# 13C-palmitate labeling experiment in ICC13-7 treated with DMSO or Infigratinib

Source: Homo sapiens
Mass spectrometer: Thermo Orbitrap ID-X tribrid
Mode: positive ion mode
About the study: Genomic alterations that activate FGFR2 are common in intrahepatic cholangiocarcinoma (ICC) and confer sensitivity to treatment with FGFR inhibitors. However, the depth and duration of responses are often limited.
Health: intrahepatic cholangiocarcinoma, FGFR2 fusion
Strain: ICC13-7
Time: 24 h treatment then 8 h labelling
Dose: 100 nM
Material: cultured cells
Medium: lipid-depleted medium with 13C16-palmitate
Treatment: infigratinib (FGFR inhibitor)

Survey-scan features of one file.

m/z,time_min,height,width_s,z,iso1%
271.151,8.45,2.1e2,38,-,-
259.115,8.45,2.1e2,38,-,-
226.105,8.68,2.1e2,19,-,-
373.174,8.84,2.2e2,33,-,-
353.108,8.84,1.5e2,57,-,-
391.159,8.99,4.3e2,56,-,-
396.176,8.99,1.7e2,47,-,-
384.176,8.99,1.7e2,19,-,-
390.123,8.99,1.7e2,18,-,-
233.084,9.07,3.3e2,14,-,-
360.098,9.07,2.8e2,18,-,-
279.159,9.07,2.2e2,23,-,-
396.119,9.07,2.2e2,32,-,-
392.124,9.07,1.7e2,37,-,-
390.163,9.07,1.6e2,42,-,-
398.115,9.07,9.7e1,32,-,-
353.144,9.15,3.0e2,85,-,-
374.166,9.22,3.0e2,18,-,-
250.109,9.30,4.2e2,18,-,-
362.166,9.30,2.4e2,27,-,-
378.108,9.30,2.2e2,32,-,-
384.176,9.38,2.0e2,23,-,-
349.131,9.38,1.6e2,98,-,-
367.142,9.38,1.2e2,52,-,-
396.154,9.45,2.3e2,47,-,-
378.143,9.45,1.6e2,37,-,-
205.097,9.53,3.7e2,19,-,-
218.128,9.53,2.9e2,19,-,-
387.174,9.53,2.4e2,103,-,-
388.127,9.61,4.8e2,57,1,25
387.130,9.61,2.4e2,112,-,-
383.178,9.61,1.1e2,29,-,-
397.146,9.69,3.7e2,34,-,-
397.189,9.69,3.2e2,38,-,-
388.168,9.69,3.1e2,29,-,-
354.147,9.69,1.2e2,47,-,-
333.136,9.78,3.7e2,39,-,-
391.142,9.78,1.3e2,29,-,-
393.194,9.78,9.2e1,34,-,-
379.178,9.94,4.1e2,75,-,-
